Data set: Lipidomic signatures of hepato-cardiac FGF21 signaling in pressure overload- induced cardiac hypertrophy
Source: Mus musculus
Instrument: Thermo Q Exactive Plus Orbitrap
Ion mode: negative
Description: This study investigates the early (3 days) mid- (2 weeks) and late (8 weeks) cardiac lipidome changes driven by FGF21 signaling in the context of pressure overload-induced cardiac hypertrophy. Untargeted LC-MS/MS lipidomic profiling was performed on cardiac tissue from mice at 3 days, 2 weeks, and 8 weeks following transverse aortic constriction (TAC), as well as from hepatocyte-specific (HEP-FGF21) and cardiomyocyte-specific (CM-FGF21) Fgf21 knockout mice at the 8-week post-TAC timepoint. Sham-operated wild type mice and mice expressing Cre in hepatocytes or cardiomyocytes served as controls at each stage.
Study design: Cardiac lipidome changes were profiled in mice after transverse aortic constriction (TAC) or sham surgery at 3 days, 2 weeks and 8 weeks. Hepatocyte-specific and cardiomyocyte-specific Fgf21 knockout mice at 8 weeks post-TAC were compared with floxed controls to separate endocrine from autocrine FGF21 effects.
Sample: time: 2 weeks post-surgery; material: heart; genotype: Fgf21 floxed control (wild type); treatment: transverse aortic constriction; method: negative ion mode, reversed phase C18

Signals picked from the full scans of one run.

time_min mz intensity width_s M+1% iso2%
6.32 862.4343 7.8e5 7 54 -
6.35 788.5246 1.5e7 7 45 11
6.35 158.9742 1.3e7 8 4 4
6.35 774.5087 1.0e7 7 51 11
6.35 745.5029 4.5e6 7 37 8
6.35 514.2756 4.4e6 7 30 5
6.35 485.2731 4.1e6 7 23 -
6.35 772.5226 3.9e6 7 - -
6.35 744.4981 3.1e6 7 - -
6.35 733.5033 2.7e6 7 40 12
6.35 786.5088 2.1e6 7 52 -
6.35 159.9743 1.6e6 8 - -
6.35 712.4928 1.1e6 11 48 -
6.35 797.5346 7.6e5 7 43 -
6.35 737.4967 7.6e5 15 - -
6.35 530.2706 7.2e5 7 - -
6.35 846.5299 4.3e5 7 - -
6.35 766.5400 4.1e5 7 - -
6.35 760.4923 4.0e5 7 - -
6.35 180.9722 4.0e5 9 - -
6.38 804.5193 1.3e7 8 45 12
6.38 694.4820 1.3e6 6 42 12
6.38 802.5395 4.6e5 5 43 -
6.38 206.9718 4.1e5 7 - -
6.40 747.5666 1.9e7 10 41 10
6.40 964.5373 6.3e5 12 77 -
6.40 687.5348 4.1e5 9 - -
6.44 790.5403 2.0e6 9 56 16
6.44 840.5332 4.1e5 11 53 -
6.45 850.5610 2.7e8 9 52 15
6.48 854.5723 1.3e6 9 15 -
6.49 738.5087 1.7e7 8 44 12
6.52 770.5138 4.2e7 8 49 13
6.53 909.5507 5.8e6 8 52 16
6.54 870.4392 7.3e5 5 65 -
6.55 830.5355 1.0e6 13 48 19
6.58 750.5297 3.9e6 10 40 10
6.59 919.4430 4.7e5 9 53 16
6.63 186.1026 4.3e5 8 - -
6.64 879.5862 7.7e5 11 18 -
6.67 876.5770 2.4e7 10 54 16
6.68 814.5614 9.6e5 17 47 13
6.68 744.4984 7.3e5 9 - -
6.73 773.5824 2.3e6 9 51 13
6.77 200.8580 4.6e5 8 - -
6.80 186.1026 4.4e5 16 - -
6.84 776.5455 5.1e6 10 47 12
6.84 892.5355 3.4e6 9 56 17
6.84 934.4555 2.0e6 6 68 28
6.84 810.5667 4.8e5 9 63 15
6.85 834.5301 5.6e7 11 53 16
6.85 732.4984 1.1e6 11 43 -
6.85 759.5192 7.7e5 10 39 12
6.95 902.5916 7.3e5 8 64 25
6.96 826.5614 9.4e7 9 50 13
6.96 862.4336 5.3e6 9 59 18
6.96 766.5392 7.4e5 9 48 -
7.01 862.5530 4.5e5 6 - -
7.03 762.5088 2.1e8 12 47 12
7.03 885.5504 1.6e8 7 51 15
7.04 985.4757 1.2e6 5 47 31
7.07 821.5353 6.7e5 9 - -
7.11 580.4951 4.3e5 7 33 -
7.12 852.5766 2.6e7 11 52 15
7.12 746.5141 1.7e6 9 - -
7.12 758.5136 5.7e5 9 - -
7.13 911.5665 2.5e6 8 59 19
7.13 720.4981 1.9e6 9 - -
7.13 721.5024 1.5e6 9 36 9
7.13 818.5350 4.3e5 12 - -
7.16 749.5821 2.6e6 7 47 12
7.18 864.5768 1.1e6 7 53 19
7.19 888.4495 5.0e6 10 59 20
7.19 744.5641 4.3e5 8 40 -
7.21 772.5295 6.8e5 11 - -
7.25 788.5247 1.7e8 10 49 14
7.25 834.5660 2.1e7 9 - -
7.27 743.5444 6.2e5 9 36 -
7.28 861.5502 2.2e7 7 46 12
7.28 835.5693 1.0e7 10 32 7
7.29 802.5612 1.6e8 10 47 13
7.29 747.5192 1.1e8 8 43 10
7.29 847.4438 1.5e6 9 49 20
7.29 878.5925 7.9e5 23 48 -
7.30 742.5409 1.3e6 10 - -
7.34 810.5295 4.5e6 14 49 14
7.34 752.5497 6.0e5 10 44 -
7.37 159.9743 4.5e5 19 - -
7.41 159.9743 4.4e5 6 - -
7.45 722.5140 2.1e6 9 45 12
7.46 836.5455 1.9e6 16 48 -
7.46 761.5820 1.4e6 9 48 11
7.48 864.5767 9.5e6 9 57 16
7.49 860.5817 3.1e6 10 55 16
7.50 828.5774 5.3e7 11 50 14
7.50 848.5452 7.7e6 12 51 -
7.52 814.5404 3.2e6 9 50 14
7.55 738.5093 3.6e7 8 44 11
7.55 838.4335 1.6e6 8 62 22
7.55 797.5348 8.5e5 11 42 -
7.62 764.5443 2.2e6 9 41 10
7.66 836.5818 1.5e7 10 51 14
7.66 186.1026 4.4e5 34 - -
7.67 786.5299 2.4e6 17 46 -
7.68 159.9743 4.6e5 22 - -
7.69 850.5618 5.0e5 18 55 -
7.77 764.5250 4.3e7 11 49 12
7.77 776.5243 1.9e6 11 50 15
7.77 913.4541 6.2e5 11 55 18
7.78 864.4497 2.5e6 9 52 17
7.78 878.5928 1.1e6 10 61 15
7.83 862.5975 2.6e6 10 51 14
7.84 852.5767 8.3e6 11 53 15
7.87 814.4339 1.5e6 10 57 -
7.87 790.5612 1.4e6 17 48 -
7.90 810.5662 4.5e6 10 52 15
7.90 159.9743 5.5e5 12 - -
7.91 714.5090 2.8e7 11 42 10
7.91 887.5663 6.5e6 8 50 16
7.91 790.5401 2.7e6 12 48 12
7.91 911.5664 4.5e5 8 52 23
7.93 1462.0283 1.5e6 8 85 -
7.96 848.4444 3.0e6 12 - -
7.96 895.4427 5.9e5 15 64 -
7.97 1494.0330 4.2e6 9 82 37
8.00 746.5144 2.5e8 10 48 12
8.00 846.4388 1.7e7 12 55 -
8.00 844.4442 9.9e5 12 43 -
8.03 849.4464 6.9e5 12 - -
8.11 840.5766 4.0e6 11 51 18
8.12 776.5242 2.5e7 10 49 12
8.12 824.5456 1.7e6 15 46 -
8.13 876.4495 1.4e6 10 58 21
8.14 740.5251 2.4e7 11 45 11
8.14 840.4496 1.7e6 10 53 16
8.14 899.5666 1.2e6 11 50 16
8.22 772.5300 1.1e8 10 50 13
8.22 872.4548 1.1e7 10 60 19
8.22 866.5928 6.9e5 11 54 -
8.22 870.4605 5.3e5 10 62 -
8.24 802.5403 1.4e6 11 53 14
8.26 200.8580 1.1e6 19 - -
8.29 812.5464 1.4e6 18 - -
8.29 836.5460 1.3e6 16 - -
8.29 921.4592 8.7e5 13 51 21
8.31 159.9744 4.7e5 23 - -
8.33 837.5494 6.2e5 17 34 -
8.35 812.5824 2.3e6 13 48 13
8.35 813.5497 6.4e5 17 - -
8.36 786.5665 3.1e6 12 47 12
8.37 748.5301 6.5e6 11 46 11
8.38 186.1027 4.8e5 19 - -
8.42 761.5351 1.4e6 15 46 12
8.45 848.5822 6.1e5 10 49 -
8.46 816.5776 7.4e6 9 48 13
8.46 838.5979 3.6e6 9 48 15
8.47 778.5612 9.5e5 9 - -
8.53 842.5923 4.1e5 9 59 -
8.57 764.5249 1.0e7 18 44 10
8.57 854.5931 2.7e6 8 46 14
8.58 832.5514 9.8e5 12 54 -
8.58 800.5471 4.5e5 14 - -
8.59 774.5461 2.2e6 10 47 15
8.59 798.5452 1.4e6 10 - -
8.63 818.5719 1.3e6 12 67 23
8.63 799.5493 7.5e5 10 - -
8.64 878.5927 2.3e8 11 55 16
8.65 775.5977 7.4e6 12 45 11
8.66 788.5816 1.1e6 14 45 16
8.67 722.5141 5.3e7 9 45 11
8.69 822.4392 9.6e5 8 56 16
8.73 904.6085 1.1e6 12 56 21
8.78 748.5297 3.5e7 12 47 12
8.78 752.5240 6.0e6 9 46 10
8.78 791.5431 4.9e6 9 24 -
8.78 848.4546 1.0e6 10 61 18
8.78 767.5436 5.8e5 10 26 -
8.82 778.5615 5.3e7 12 46 12
8.82 766.5403 1.3e6 10 - -
8.82 836.5814 4.5e5 12 47 -
8.83 718.5410 4.4e5 12 - -
8.84 760.5294 2.6e6 13 51 14
8.87 186.1026 4.2e5 37 - -
8.88 814.5977 8.0e5 11 50 17
8.90 159.9743 4.3e5 20 - -
9.05 774.5455 6.6e6 11 51 14
9.06 801.6144 3.0e6 11 47 -
9.06 744.5567 7.7e5 16 - -
9.06 808.5877 4.5e5 16 - -
9.09 158.9742 4.0e6 50 - -
9.10 698.5139 1.4e7 9 44 9
9.10 159.9743 4.8e5 13 - -
9.11 804.5774 1.1e8 17 48 13
9.11 745.5598 4.1e5 15 35 -
9.14 818.5709 6.5e5 10 53 15
9.14 953.5063 4.2e5 19 52 27
9.16 728.5245 2.0e6 11 45 12
9.19 582.5108 6.1e6 9 38 8
9.22 750.5454 1.5e6 12 46 13
9.24 760.5296 7.6e6 13 49 14
9.24 159.9743 4.6e5 6 - -
9.31 839.5643 4.6e5 21 - -
9.34 855.5955 4.6e7 12 - -
9.38 854.5924 8.8e7 13 - -
9.38 856.5984 1.3e7 13 22 4
9.38 838.5610 8.6e5 25 - -
9.39 724.5296 2.7e6 20 44 12
9.39 794.5708 7.3e5 10 42 18
9.54 880.6082 6.9e6 17 56 17
9.54 893.4710 4.7e5 12 - -
9.55 888.4721 5.7e5 19 - -
9.60 790.5405 4.6e8 15 50 14
9.60 890.4652 9.0e6 19 56 18
9.63 788.5464 3.8e6 7 45 -
9.65 608.5267 7.3e5 10 37 -
9.66 816.5557 6.5e6 5 50 16
9.69 690.5087 1.3e6 7 43 9
9.69 892.6082 4.2e5 10 58 16
9.70 939.4708 4.9e5 24 67 -
9.72 736.5298 5.5e5 7 43 -
9.72 777.6137 4.4e5 7 59 -
9.74 775.5507 3.8e6 12 45 13
9.77 748.5297 7.0e6 10 49 12
9.77 762.5451 5.0e5 9 - -
9.78 862.5975 1.7e6 11 51 -
9.80 770.5725 6.1e5 12 - -
9.81 766.5403 1.5e6 10 - -
9.82 830.5934 9.4e7 13 50 14
9.82 724.5298 1.2e6 11 45 -
9.88 856.6087 1.8e6 16 51 15
9.88 778.5406 9.1e5 10 49 10
9.90 979.5226 3.9e5 19 - -
9.92 716.5250 7.8e6 15 43 10
10.05 736.5302 1.2e6 10 47 11
10.06 915.4700 8.0e5 25 56 17
10.08 892.6088 3.9e6 13 57 16
10.08 789.6137 1.6e6 12 46 12
10.18 762.5675 4.5e5 21 53 -
10.19 864.4709 4.5e5 14 61 -
10.22 866.4655 8.8e6 13 61 19
10.23 766.5407 2.0e8 10 48 13
10.23 584.5266 9.1e5 11 40 9
10.23 762.5465 4.8e5 13 53 17
10.27 801.5653 4.6e5 10 46 14
10.32 200.8580 9.4e5 19 - -
10.33 792.5565 2.0e7 9 49 13
10.33 892.4816 1.1e6 7 53 18
10.42 864.6140 1.0e6 12 57 16
10.45 804.5567 1.6e6 12 48 -
10.47 788.5827 2.5e6 10 48 12
10.47 906.6249 9.1e5 10 60 19
10.51 818.5931 2.7e6 19 46 -
10.56 891.4696 7.1e5 10 53 16
10.57 880.6087 8.5e6 12 56 15
10.59 815.6297 6.1e5 13 47 16
10.60 159.9744 4.6e5 20 - -
10.62 856.6084 5.1e6 15 51 -
10.62 764.5824 1.3e6 17 48 -
10.64 159.9743 4.4e5 6 - -
10.65 842.4654 4.2e6 11 51 14
10.65 858.6150 8.0e5 15 22 -
10.66 742.5409 6.4e7 12 46 11
10.66 1486.0862 6.2e5 9 102 46
10.72 750.5449 4.8e6 11 47 13
10.72 596.5266 1.6e6 10 35 8
10.74 850.4697 4.0e5 11 61 -
10.75 774.5456 1.3e8 10 49 14
10.75 874.4705 1.1e7 10 62 21
10.75 768.5569 1.5e6 13 57 14
10.75 872.4765 4.9e5 10 58 -
10.76 159.9743 4.8e5 4 - -
10.78 780.5547 4.9e5 11 - -
10.81 800.5609 2.4e6 10 51 16
10.82 923.4748 6.8e5 15 54 -
10.85 904.4816 5.2e5 9 64 23
10.89 804.5566 1.3e7 11 51 14
10.92 790.5983 2.2e6 24 48 12
10.92 868.6089 1.8e6 15 55 16
10.93 953.4855 4.4e5 9 61 23
11.10 674.5142 7.7e5 11 41 -
11.16 200.8581 3.1e6 22 - -
11.16 258.9010 1.1e6 13 - -
11.16 342.8560 3.9e5 23 - -
11.21 752.5617 6.3e5 11 51 -
11.22 776.5618 3.9e6 11 53 14
11.22 201.8582 7.8e5 19 - -
11.22 780.5563 6.8e5 13 48 14
11.35 941.4852 9.6e5 14 56 18
11.38 792.5567 3.1e7 12 51 13
11.39 700.5300 4.6e6 14 41 9
11.39 892.4817 1.5e6 8 52 17
11.45 768.5563 5.3e6 12 47 11
11.45 844.6085 1.7e6 17 54 15
11.57 900.4777 5.0e5 11 29 -
11.58 750.5458 1.9e7 12 48 12
11.59 882.6244 2.4e6 12 55 17
11.59 856.6087 4.3e5 14 - -
11.60 899.4746 8.7e5 12 - -
11.62 850.4706 1.4e6 10 56 14
11.66 906.6246 1.2e6 14 60 18
11.68 803.6301 2.0e7 13 50 13
11.68 829.6453 8.0e5 13 48 -
11.69 876.4867 5.7e5 11 60 22
11.70 776.5616 9.1e6 12 - -
11.70 778.5676 1.1e6 12 20 -
11.70 782.5626 5.3e5 11 22 -
11.73 777.5647 4.5e6 13 - -
11.73 780.5562 4.2e6 12 47 -
11.74 925.4906 4.9e5 12 58 -
11.79 702.5457 4.8e5 15 45 11
11.79 816.6136 4.0e5 19 57 -
11.87 806.5934 1.1e7 13 47 12
11.87 200.8581 4.4e5 12 - -
11.90 342.8558 4.4e5 15 - -
12.01 818.5721 4.1e5 12 47 -
12.11 855.6606 6.2e6 12 50 14
12.12 875.4741 4.1e5 12 - -
12.15 726.5457 8.2e6 12 46 10
12.18 752.5608 8.1e5 13 46 -
12.19 832.6090 3.7e7 23 50 14
12.19 829.6459 3.7e6 15 53 15
12.23 756.5558 1.1e6 13 45 -
12.30 778.5771 7.2e5 14 - -
12.32 788.5613 1.2e6 13 51 14
12.40 627.5326 4.0e5 10 39 -
12.41 794.5722 5.7e6 13 51 13
12.41 610.5423 3.4e6 11 40 9
12.41 724.5203 1.1e6 10 50 12
12.47 768.5563 4.9e5 12 46 11
12.52 818.5724 2.6e6 13 48 13
12.57 342.8559 4.8e5 37 - -
12.58 882.6249 4.7e5 16 55 -
12.73 858.6245 4.1e6 19 - -
12.73 718.5408 1.7e6 13 40 -
12.73 728.5616 6.9e5 14 - -
12.75 215.8454 4.1e5 25 - -
12.86 258.9010 9.0e5 22 - -
12.91 200.8581 2.7e6 25 - -
12.91 776.5615 2.0e6 16 51 13
12.91 201.8582 6.0e5 26 - -
12.96 800.6272 4.7e5 8 61 16
12.98 636.5584 3.6e6 8 42 9
12.98 750.5353 1.2e6 8 45 12
12.98 653.5484 4.1e5 8 43 -
12.99 186.1027 5.5e5 159 14 -
13.01 805.6455 7.3e5 11 49 13
13.02 806.5720 1.4e6 7 55 13
13.02 752.5606 8.9e5 13 41 11
13.04 844.4811 1.2e6 5 56 13
13.04 893.4853 7.7e5 8 55 18
13.04 812.5824 4.8e5 6 47 13
13.05 744.5566 3.9e7 7 46 11
13.05 859.6275 2.1e6 9 28 -
13.05 884.6402 6.3e5 13 46 18
13.09 764.5609 1.1e6 5 52 12
13.09 1381.8580 6.4e5 4 74 34
13.12 794.5719 5.6e6 5 53 14
13.12 843.6606 4.0e6 5 51 13
13.12 790.5770 5.0e5 5 48 -
13.14 817.6457 2.4e7 5 49 13
13.14 820.5876 1.7e6 6 52 15
13.14 875.6873 1.5e6 5 53 16
13.14 636.5581 1.1e6 5 39 -
13.14 852.6582 6.9e5 4 52 19
13.14 790.5406 4.6e5 31 45 -
13.15 857.6765 1.4e6 5 54 18
13.15 688.5895 1.2e6 3 44 -
13.16 770.5719 9.4e6 5 49 12
13.16 849.6713 4.4e5 6 44 18
13.18 1185.7367 1.0e6 7 69 27
13.19 820.6087 9.6e5 6 49 13
13.19 612.5577 9.3e5 4 41 -
13.20 825.6053 1.5e6 3 57 17
13.21 796.5883 9.2e5 5 49 15
13.21 846.6040 5.7e5 3 60 -
13.21 892.6450 4.6e5 6 47 -
13.23 740.5611 6.8e5 4 43 -
13.25 828.5924 5.8e6 4 51 16
13.25 846.6236 5.1e6 8 57 14
13.25 581.5270 7.3e5 29 38 9
13.25 688.5891 5.6e5 3 53 -
13.25 723.5359 5.6e5 16 - -
13.26 802.5769 7.2e7 4 52 15
13.26 778.5768 1.4e7 4 49 12
13.26 902.5020 3.0e6 3 60 20
13.26 609.5581 2.5e6 13 38 11
13.26 951.5061 6.8e5 6 65 23
13.26 878.5015 5.8e5 3 65 -
13.27 843.6605 1.1e7 5 53 14
13.27 808.5861 5.3e5 4 42 -
13.27 1263.8316 4.0e5 3 73 -
13.29 832.5875 4.3e5 4 50 -
13.30 624.5580 6.3e6 4 39 9
13.30 792.6137 1.5e6 8 53 14
13.30 738.5358 1.1e6 4 61 -
13.30 650.5738 6.6e5 4 48 -
13.30 641.5483 6.4e5 4 33 -
13.33 656.5846 1.0e6 4 40 9
13.36 702.5457 4.9e6 4 42 8
13.36 200.8581 1.1e6 7 - -
